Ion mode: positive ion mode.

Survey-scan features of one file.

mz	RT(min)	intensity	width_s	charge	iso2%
668.572	17.78	2.7e1	6	-	-
556.540	17.78	2.2e1	4	-	-
572.489	17.78	2.1e1	3	-	-
922.457	17.78	2.0e1	4	-	-
636.603	17.78	8.1e1	5	1	80
660.598	17.78	5.9e1	8	-	-
741.820	17.78	5.1e1	4	-	-
581.543	17.78	3.0e1	5	-	-
677.621	17.78	3.0e1	6	-	-
566.527	17.79	6.8e1	10	-	-
646.577	17.79	6.5e1	8	-	-
602.525	17.79	5.0e1	4	-	-
540.514	17.79	4.9e1	3	-	-
658.576	17.79	4.5e1	3	-	-
621.592	17.79	3.6e1	3	-	-
100.018	17.82	4.8e1	2	-	-
113.021	17.83	7.7e1	3	-	-
421.779	17.83	7.5e1	5	-	-
102.037	17.83	7.2e1	2	-	-
304.872	17.83	5.0e1	4	-	-
102.515	17.83	4.9e1	3	-	-
313.264	17.83	3.4e1	3	-	-
144.986	17.83	6.7e1	3	-	-
117.964	17.83	6.5e1	4	-	-
314.890	17.83	3.2e1	3	-	-
387.795	17.83	1.7e1	4	-	-
178.997	17.84	4.2e1	3	-	-
109.971	17.84	2.3e1	4	-	-
165.984	17.85	7.5e1	5	-	-
158.004	17.85	7.2e1	4	-	-
108.966	17.85	2.0e1	7	-	-
130.013	17.86	2.9e1	6	-	-
396.719	17.88	5.4e1	3	-	-
214.892	17.88	2.7e1	4	-	-
314.807	17.88	2.5e1	3	-	-
139.471	17.88	2.0e1	5	-	-
341.800	17.89	8.1e1	6	-	-
254.908	17.89	8.0e1	4	-	-
353.820	17.89	5.3e1	3	-	-
113.015	17.89	1.5e1	5	-	-
273.874	17.89	1.3e1	5	-	-
253.901	17.89	7.2e1	3	-	-
341.794	17.89	6.9e1	3	-	-
131.935	17.89	6.6e1	3	-	-
174.956	17.89	4.2e1	3	-	-
133.932	17.89	3.9e1	2	-	-
211.900	17.89	1.6e1	3	-	-
274.854	17.90	7.6e1	3	-	-
293.846	17.90	3.1e1	6	-	-
212.881	17.90	2.3e1	4	-	-
355.813	17.90	1.6e1	5	-	-
270.883	17.91	5.1e1	3	-	-
131.976	17.91	2.0e1	5	-	-
301.877	17.92	2.5e1	7	-	-
145.934	17.93	4.8e1	8	-	-
117.938	17.93	2.4e1	5	-	-
169.976	17.94	6.4e1	5	-	-
453.761	17.94	5.3e1	7	-	-
156.969	17.94	4.4e1	6	-	-
304.880	17.94	3.8e1	8	-	-
155.984	17.94	2.4e1	3	-	-
127.965	17.94	2.0e1	5	-	-
114.973	17.94	6.4e1	5	-	-
408.772	17.94	5.7e1	7	-	-
149.957	17.94	4.4e1	14	-	-
158.008	17.94	3.8e1	3	-	-
163.993	17.94	2.3e1	6	-	-
172.954	17.94	2.2e1	2	-	-
171.994	17.95	6.9e1	12	-	-
408.765	17.95	5.7e1	4	-	-
110.525	17.95	4.6e1	10	-	-
263.859	17.95	2.6e1	5	-	-
494.782	17.95	2.3e1	5	-	-
127.458	17.95	1.6e1	4	-	-
363.776	17.96	3.2e1	5	-	-
147.971	17.97	7.1e1	13	-	-
262.856	17.97	2.5e1	7	-	-
102.022	17.97	2.5e1	9	-	-
303.876	17.98	6.4e1	2	-	-
112.963	17.98	5.3e1	14	-	-
137.989	17.98	2.4e1	4	-	-
183.984	17.99	2.2e1	6	-	-
114.970	17.99	7.5e1	3	-	-
169.979	17.99	4.8e1	10	-	-
184.978	17.99	3.6e1	4	-	-
300.887	17.99	2.1e1	4	-	-
247.938	17.99	1.4e1	4	-	-
117.941	18.00	2.0e1	11	-	-
246.863	18.01	6.4e1	4	-	-
115.970	18.01	3.6e1	9	-	-
276.888	18.01	2.4e1	5	-	-
206.429	18.01	1.5e1	5	-	-
129.964	18.01	1.4e1	3	-	-
109.028	18.02	1.6e1	2	-	-
173.951	18.02	1.4e1	5	-	-
143.965	18.03	3.3e1	4	-	-
185.961	18.03	3.3e1	4	-	-
126.967	18.03	2.2e1	4	-	-
159.969	18.04	7.2e1	7	-	-
338.829	18.04	3.1e1	5	-	-
412.732	18.04	2.0e1	5	-	-
136.463	18.04	1.4e1	4	-	-
234.944	18.05	8.4e1	10	-	-
310.841	18.05	3.4e1	12	-	-
131.976	18.05	2.3e1	5	-	-
185.914	18.05	1.8e1	8	-	-
287.881	18.06	7.0e1	7	-	-
414.723	18.06	4.1e1	6	-	-
259.882	18.06	3.5e1	7	-	-
133.975	18.07	1.5e1	10	-	-
338.836	18.08	3.0e1	5	-	-
263.855	18.08	2.7e1	6	-	-
145.934	18.08	2.5e1	4	-	-
146.977	18.08	2.0e1	4	-	-
285.882	18.08	1.4e1	6	-	-
309.834	18.09	1.4e1	6	-	-
114.970	18.10	6.7e1	4	-	-
156.973	18.10	2.7e1	6	-	-
139.972	18.10	7.4e1	9	-	-
140.960	18.10	2.0e1	3	-	-
414.719	18.11	3.9e1	3	-	-
287.878	18.12	8.2e1	12	-	-
114.972	18.12	6.2e1	15	-	-
115.974	18.12	4.8e1	5	-	-
363.777	18.12	3.8e1	4	-	-
159.972	18.13	5.7e1	4	-	-
293.839	18.13	4.8e1	8	-	-
318.788	18.13	2.2e1	6	-	-
140.994	18.14	1.5e1	6	-	-
112.964	18.16	4.6e1	13	-	-
165.450	18.17	2.9e1	10	-	-
149.955	18.17	2.2e1	4	-	-
158.007	18.17	1.9e1	6	-	-
310.837	18.18	2.7e1	3	-	-
410.754	18.18	2.5e1	5	-	-
140.955	18.18	2.0e1	4	-	-
139.968	18.20	7.2e1	8	-	-
263.860	18.20	3.7e1	15	-	-
131.974	18.20	1.8e1	8	-	-
159.969	18.21	5.2e1	6	-	-
363.776	18.22	3.2e1	9	-	-
408.763	18.22	3.0e1	8	-	-
143.965	18.23	4.7e1	7	-	-
145.935	18.24	3.5e1	8	-	-
263.864	18.25	2.8e1	6	-	-
139.969	18.26	6.4e1	7	-	-
241.880	18.26	2.5e1	4	-	-
304.880	18.27	1.8e1	12	-	-
111.975	18.28	5.5e1	5	-	-
115.973	18.28	3.3e1	10	-	-
140.962	18.28	2.4e1	7	-	-
338.833	18.29	3.0e1	9	-	-
334.857	18.29	2.3e1	6	-	-
156.970	18.29	2.0e1	3	-	-
158.000	18.29	1.9e1	4	-	-
310.834	18.32	3.1e1	7	-	-
184.983	18.33	1.3e1	7	-	-
262.862	18.34	1.4e1	5	-	-
111.973	18.36	3.8e1	11	-	-
111.978	18.37	3.3e1	5	-	-
112.962	18.38	2.3e1	3	-	-
241.878	18.38	2.3e1	4	-	-
154.966	18.39	2.1e1	4	-	-
135.951	18.41	1.4e1	11	-	-
182.977	18.42	3.9e1	3	-	-
193.922	18.42	3.6e1	11	-	-
408.763	18.42	2.0e1	3	-	-
142.966	18.43	5.4e1	11	-	-
117.940	18.43	2.5e1	12	-	-
186.956	18.44	4.2e1	4	-	-
146.944	18.45	1.6e1	4	-	-
234.940	18.45	1.4e1	3	-	-
146.939	18.49	1.9e1	3	-	-
135.953	18.49	2.2e1	5	-	-
241.880	18.49	1.5e1	3	-	-
139.967	18.51	4.8e1	5	-	-
142.962	18.51	3.9e1	8	-	-
114.974	18.51	2.7e1	7	-	-
143.964	18.54	4.8e1	21	-	-
118.948	18.54	4.3e1	10	-	-
186.956	18.54	3.5e1	5	-	-
414.726	18.55	1.4e1	5	-	-
128.957	18.56	6.3e1	29	-	-
117.941	18.57	3.6e1	4	-	-
114.969	18.57	2.0e1	2	-	-
146.944	18.61	2.5e1	6	-	-
154.965	18.63	1.6e1	3	-	-
235.865	18.63	1.5e1	3	-	-
263.861	18.65	2.4e1	3	-	-
100.939	18.66	2.7e1	5	-	-
338.827	18.66	1.4e1	4	-	-
408.757	18.68	1.6e1	6	-	-
258.884	18.72	3.1e1	8	-	-
135.948	18.72	3.0e1	5	-	-
193.922	18.73	2.5e1	4	-	-
100.939	18.75	2.2e1	6	-	-
262.850	18.76	1.7e1	5	-	-
263.866	18.76	2.3e1	6	-	-
118.947	18.78	7.6e1	35	-	-
159.967	18.79	1.9e1	6	-	-
